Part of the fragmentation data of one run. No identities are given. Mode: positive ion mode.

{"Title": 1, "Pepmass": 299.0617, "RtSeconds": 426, "mz_values": [83.0831,192.9816,216.8960,248.9756,256.2646,265.0266,266.9995,281.0411,281.2721,283.0398,284.0410,297.1322,299.0605], "intensity_values": [233,343,110,142,114,265,315,178,192,347,301,210,1000]}

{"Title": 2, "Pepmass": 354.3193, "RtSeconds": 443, "mz_values": [77.0009,121.0697,184.1702,231.1435,240.2204,264.2690,269.1412,313.2828,331.3035,332.3042,333.3257,336.2935,349.3082,354.3168], "intensity_values": [79,89,83,37,59,60,46,31,1000,211,66,61,66,699]}

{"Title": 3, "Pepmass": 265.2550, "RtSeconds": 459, "mz_values": [95.0871,97.1003,109.0969,137.1259,165.0272,247.2423,265.2511], "intensity_values": [167,192,124,186,31,138,1000]}

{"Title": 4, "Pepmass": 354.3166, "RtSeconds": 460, "mz_values": [95.0145,99.0627,117.0749,119.0719,121.0644,123.1180,149.1320,313.2923,314.2951,331.3034,332.3083,349.3089,350.3281,354.3198], "intensity_values": [93,104,124,60,64,89,62,68,71,834,220,91,62,1000]}

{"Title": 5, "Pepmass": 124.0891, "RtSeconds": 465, "mz_values": [123.0901,124.0393,124.0858,124.3746], "intensity_values": [39,114,1000,17]}

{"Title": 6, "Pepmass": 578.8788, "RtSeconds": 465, "mz_values": [100.0465,118.0953,133.0838,151.0970,161.1180,221.1348,267.2732,311.2947,312.2983,349.1983,377.2139,435.3276,576.2893,578.8797], "intensity_values": [41,33,41,32,42,45,32,1000,99,32,36,32,34,32]}

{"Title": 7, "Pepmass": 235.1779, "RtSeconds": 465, "mz_values": [86.0956,97.0997,235.1810], "intensity_values": [167,49,1000]}

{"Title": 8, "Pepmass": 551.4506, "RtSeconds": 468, "mz_values": [89.0574,111.1198,123.1158,133.0880,177.1082,225.2576,283.1753,311.2959,312.2995,313.3154,327.2027,393.2615,493.2980,551.4451], "intensity_values": [173,194,152,204,149,108,294,552,204,254,184,110,142,1000]}

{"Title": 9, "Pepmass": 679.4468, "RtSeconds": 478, "mz_values": [117.0851,133.0885,211.0976,219.1272,233.1678,251.1285,311.2944,385.2160,420.2297,423.2003,424.2002,491.3243,505.3468,677.4686], "intensity_values": [200,312,412,181,184,215,1000,236,165,205,496,278,367,349]}

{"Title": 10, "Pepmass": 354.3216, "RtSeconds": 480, "mz_values": [85.0426,99.0627,117.0708,131.0871,147.0823,214.1196,215.1855,295.2828,313.2893,331.2980,332.3064,333.3125,349.3087,354.3195], "intensity_values": [73,119,133,102,125,78,92,110,144,980,430,78,116,1000]}

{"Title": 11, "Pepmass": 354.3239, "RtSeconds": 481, "mz_values": [95.0134,99.0605,111.0645,144.0891,147.0847,148.0859,238.1037,251.2659,313.2964,331.3038,332.3147,338.3032,340.9965,349.3159], "intensity_values": [114,100,154,70,73,69,73,114,335,1000,86,72,72,104]}

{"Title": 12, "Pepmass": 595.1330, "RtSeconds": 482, "mz_values": [91.0564,133.0850,167.0549,239.0965,299.0580,311.2975,359.0222,360.0235,384.9609,418.9954,420.9934,474.9980,475.9998,493.0106], "intensity_values": [403,217,1000,281,378,343,205,235,253,592,203,638,214,212]}

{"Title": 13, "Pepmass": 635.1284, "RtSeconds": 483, "mz_values": [89.0551,177.1124,255.1489,261.1460,265.1065,300.0871,313.2466,478.0149,632.4673,633.0476,633.1571,633.4351,633.4602,635.1309], "intensity_values": [102,94,75,85,69,81,94,80,81,88,130,155,206,1000]}

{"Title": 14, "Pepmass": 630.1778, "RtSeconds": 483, "mz_values": [133.0836,167.0656,223.0669,224.0687,268.9760,355.2102,373.2241,469.3484,475.0006,477.0015,525.0901,563.0724,563.1010,611.4504], "intensity_values": [397,443,637,550,397,424,405,553,1000,378,385,538,561,477]}

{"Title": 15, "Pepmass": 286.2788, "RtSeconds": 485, "mz_values": [85.1037,97.0999,103.0793,104.0826,159.1367,196.0720,213.1891,217.1672,226.1647,229.0522,237.2272,247.2386,284.3314,286.2821], "intensity_values": [207,177,132,110,126,118,134,56,124,118,180,124,161,1000]}

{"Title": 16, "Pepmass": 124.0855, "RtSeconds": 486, "mz_values": [123.0937,124.0343,124.0865], "intensity_values": [79,25,1000]}

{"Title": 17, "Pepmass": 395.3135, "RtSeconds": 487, "mz_values": [165.1311,255.2267,267.1184,282.1420,307.2782,335.2045,353.2918,367.3521,376.3552,393.2312,393.3502,395.3144], "intensity_values": [48,14,28,40,44,14,37,30,29,24,51,1000]}

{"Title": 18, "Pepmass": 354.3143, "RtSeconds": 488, "mz_values": [117.0728,125.0234,141.1078,147.0825,255.2051,265.2614,291.0110,311.2942,313.2946,331.3000,331.3415,332.3029,349.3131,354.3170], "intensity_values": [120,63,59,77,60,58,51,74,199,993,62,314,144,1000]}

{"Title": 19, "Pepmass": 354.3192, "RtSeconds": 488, "mz_values": [98.1076,101.0363,119.0526,147.0873,211.0364,286.2607,295.1939,304.2740,314.2863,331.3033,332.3036,349.3058,350.3157,354.3199], "intensity_values": [75,68,93,111,72,107,86,83,119,1000,318,142,86,826]}

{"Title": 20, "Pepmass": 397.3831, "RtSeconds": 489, "mz_values": [95.0792,135.1150,147.1126,149.1363,165.1220,175.1447,254.0665,261.2542,263.2394,276.2890,338.3374,363.3274,395.3093,397.3871], "intensity_values": [126,346,100,184,126,124,122,93,129,141,179,93,282,1000]}

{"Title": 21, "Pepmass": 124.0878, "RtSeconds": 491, "mz_values": [123.0916,123.1134,124.0361,124.0861], "intensity_values": [107,24,64,1000]}

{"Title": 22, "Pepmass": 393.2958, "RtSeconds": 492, "mz_values": [113.1369,149.0240,150.0300,167.0321,168.0414,179.0679,197.0813,255.2277,261.2540,280.1839,281.1686,358.2220,359.1924,393.3011], "intensity_values": [105,674,83,121,40,34,32,43,33,61,29,32,31,1000]}

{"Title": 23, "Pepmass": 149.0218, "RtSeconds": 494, "mz_values": [121.0257,149.0230], "intensity_values": [85,1000]}

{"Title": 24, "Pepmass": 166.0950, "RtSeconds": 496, "mz_values": [124.0868], "intensity_values": [1000]}

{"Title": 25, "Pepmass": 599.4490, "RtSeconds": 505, "mz_values": [109.0999,117.0925,171.1372,185.1155,189.1104,191.1406,263.2419,265.1562,305.1722,345.2179,392.1510,401.1305,580.4821,599.4461], "intensity_values": [35,35,39,32,36,29,32,28,33,30,28,27,30,1000]}

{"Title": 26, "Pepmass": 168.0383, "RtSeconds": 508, "mz_values": [99.0579,109.0858,124.0845,124.8392,125.0887,151.0143,152.0121,152.1266,168.0394], "intensity_values": [72,59,62,14,87,299,65,22,1000]}

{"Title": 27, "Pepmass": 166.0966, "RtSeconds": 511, "mz_values": [124.0894,124.6985,166.0989], "intensity_values": [226,35,1000]}

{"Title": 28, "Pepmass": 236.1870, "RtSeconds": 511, "mz_values": [86.0972,136.0835,236.1844], "intensity_values": [413,147,1000]}

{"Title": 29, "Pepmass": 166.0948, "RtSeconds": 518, "mz_values": [124.0868,125.0687,126.0523,149.0900,166.0981], "intensity_values": [117,47,36,39,1000]}

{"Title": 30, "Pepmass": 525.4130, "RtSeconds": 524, "mz_values": [99.0418,157.0824,175.0731,179.1056,210.0953,210.1194,255.2442,273.0929,283.1601,295.1583,299.3556,357.1497,523.2894,525.4109], "intensity_values": [20,18,19,13,25,13,14,15,15,14,15,21,15,1000]}

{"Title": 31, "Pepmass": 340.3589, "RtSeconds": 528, "mz_values": [85.1025,111.1126,113.1322,127.1498,155.1806,209.0722,244.1134,281.3157,338.3398], "intensity_values": [1000,192,404,465,370,205,335,151,240]}

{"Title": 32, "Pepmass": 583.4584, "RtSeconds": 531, "mz_values": [85.0966,117.0878,147.1029,148.0889,177.1030,189.1176,243.1321,265.1752,332.2150,411.3608,412.3678,568.4555,580.4769,583.4540], "intensity_values": [19,32,24,19,24,30,26,27,21,115,26,19,21,1000]}

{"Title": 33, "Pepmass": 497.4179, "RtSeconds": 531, "mz_values": [125.1019,194.1780,212.2365,228.7919,251.2557,279.1222,283.1216,323.1820,465.3938,475.3987,482.0415,495.2925,495.3900,497.4194], "intensity_values": [38,14,42,26,42,38,44,33,41,26,21,34,31,1000]}

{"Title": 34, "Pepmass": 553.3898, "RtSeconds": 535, "mz_values": [166.0750,169.1946,209.1144,231.1726,239.1568,270.0981,283.2998,313.1829,314.1865,534.4818,550.6341,551.3799,551.6283,553.3915], "intensity_values": [60,51,43,51,63,45,46,367,117,43,76,89,53,1000]}

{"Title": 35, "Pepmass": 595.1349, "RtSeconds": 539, "mz_values": [149.0444,167.0545,239.0979,359.0257,384.9422,400.9879,418.9978,419.9868,420.9965,475.0028,475.9986,476.9978,493.0075,563.0709], "intensity_values": [316,1000,365,302,190,291,705,296,372,957,538,382,271,200]}

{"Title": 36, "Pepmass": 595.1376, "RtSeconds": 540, "mz_values": [91.0561,167.0560,239.0970,299.0635,359.0305,418.9980,419.9973,420.9964,475.0043,476.0043,477.0061,493.0156,494.0177,563.0762], "intensity_values": [248,851,170,227,301,458,206,154,1000,526,322,413,180,186]}

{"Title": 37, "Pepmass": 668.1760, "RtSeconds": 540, "mz_values": [167.0570,225.0438,239.0956,240.0978,285.0105,299.0623,355.0738,400.9875,415.0401,418.9958,475.0042,489.0532,563.0846,564.0695], "intensity_values": [226,320,1000,209,188,235,289,149,125,283,139,282,137,134]}

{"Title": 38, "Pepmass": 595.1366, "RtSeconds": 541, "mz_values": [91.0564,149.0447,167.0556,239.0942,299.0622,359.0309,418.9962,419.9961,475.0045,476.0067,477.0016,493.0128,494.0167,563.0763], "intensity_values": [205,215,980,230,156,383,561,248,1000,601,457,396,170,167]}

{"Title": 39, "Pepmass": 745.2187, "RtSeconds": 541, "mz_values": [115.0751,117.0893,133.0792,239.0964,241.0928,299.0631,359.0348,400.9885,418.9978,475.0075,475.9995,477.0060,563.0745,595.1342], "intensity_values": [436,643,774,868,485,451,489,436,455,771,537,440,1000,759]}

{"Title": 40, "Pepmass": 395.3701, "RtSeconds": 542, "mz_values": [128.0828,145.1015,146.1095,159.1160,165.0916,174.1333,199.1480,213.1604,227.1777,236.0998,241.1847,269.0988,269.2237,395.3726], "intensity_values": [90,90,103,137,87,81,136,70,68,82,140,69,82,1000]}

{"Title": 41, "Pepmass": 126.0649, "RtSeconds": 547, "mz_values": [125.0821,126.0657], "intensity_values": [517,1000]}

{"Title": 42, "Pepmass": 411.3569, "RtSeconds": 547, "mz_values": [88.1112,101.0587,162.0806,177.1242,195.1204,233.1151,242.0641,254.0976,366.3712,395.3716,409.1888], "intensity_values": [806,1000,851,567,671,866,881,597,612,716,642]}

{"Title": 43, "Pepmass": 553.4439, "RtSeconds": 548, "mz_values": [121.0970,150.0992,159.1031,163.1181,185.1521,195.1436,218.0263,235.1803,235.2081,280.2581,550.6169,551.3300,551.6352,553.4426], "intensity_values": [21,20,22,21,24,20,20,23,30,21,59,27,50,1000]}

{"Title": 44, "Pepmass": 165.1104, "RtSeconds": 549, "mz_values": [124.0866,125.0825,165.1129], "intensity_values": [850,131,1000]}

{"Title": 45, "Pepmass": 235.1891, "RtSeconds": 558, "mz_values": [86.0965,189.0849,190.0171,190.1043,195.0760], "intensity_values": [1000,163,50,141,80]}

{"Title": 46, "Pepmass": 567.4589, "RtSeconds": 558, "mz_values": [113.0531,147.0751,175.1056,200.1712,209.0882,231.0946,282.2778,290.9503,310.3167,341.3320,432.4850,565.2489,565.5676,567.4612], "intensity_values": [53,54,46,44,40,40,92,48,56,48,39,44,66,1000]}

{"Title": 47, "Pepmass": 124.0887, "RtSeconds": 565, "mz_values": [123.0484,123.0933,124.0865], "intensity_values": [16,109,1000]}

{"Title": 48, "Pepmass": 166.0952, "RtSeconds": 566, "mz_values": [84.0407,85.0366,124.0871,125.0689,125.0890,166.0969], "intensity_values": [36,36,368,49,37,1000]}

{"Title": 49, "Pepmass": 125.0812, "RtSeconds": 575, "mz_values": [116.9795,125.0836], "intensity_values": [35,1000]}

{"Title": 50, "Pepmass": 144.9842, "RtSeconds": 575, "mz_values": [85.0378,103.9541,104.0436,117.9797,121.9654,131.9635,144.9802], "intensity_values": [117,103,180,92,1000,188,755]}

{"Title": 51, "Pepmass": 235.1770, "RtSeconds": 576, "mz_values": [86.0970,168.0369,192.0847,207.1549,235.1784], "intensity_values": [114,34,21,21,1000]}

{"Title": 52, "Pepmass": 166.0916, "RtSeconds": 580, "mz_values": [107.0216,124.0883,148.0806], "intensity_values": [72,1000,180]}

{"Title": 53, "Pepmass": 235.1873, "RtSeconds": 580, "mz_values": [86.0960,87.1037,104.0038,168.0417,187.0483,190.0656,191.0150], "intensity_values": [1000,165,149,120,209,38,161]}

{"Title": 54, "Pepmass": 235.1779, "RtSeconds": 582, "mz_values": [86.0963,124.0884,190.0250,235.1805], "intensity_values": [363,42,35,1000]}

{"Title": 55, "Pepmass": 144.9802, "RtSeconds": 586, "mz_values": [103.0528,103.9544,104.0428,117.9801,121.9659,123.9640,131.9617,144.9830], "intensity_values": [63,104,188,60,905,69,56,1000]}

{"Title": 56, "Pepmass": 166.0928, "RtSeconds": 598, "mz_values": [99.0751,107.0621,124.0886,125.0772,133.0060,151.0121], "intensity_values": [285,280,1000,168,65,299]}

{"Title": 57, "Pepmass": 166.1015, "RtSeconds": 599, "mz_values": [83.0592,84.0411,124.0839,125.0872,166.0976], "intensity_values": [65,47,208,44,1000]}

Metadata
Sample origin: Homo sapiens
Acquired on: maXis
Preparation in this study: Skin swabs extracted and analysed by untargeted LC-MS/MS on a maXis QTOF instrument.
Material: skin swab
Clinical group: psoriasis
Study: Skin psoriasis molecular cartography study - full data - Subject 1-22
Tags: Skin, Psoriasis
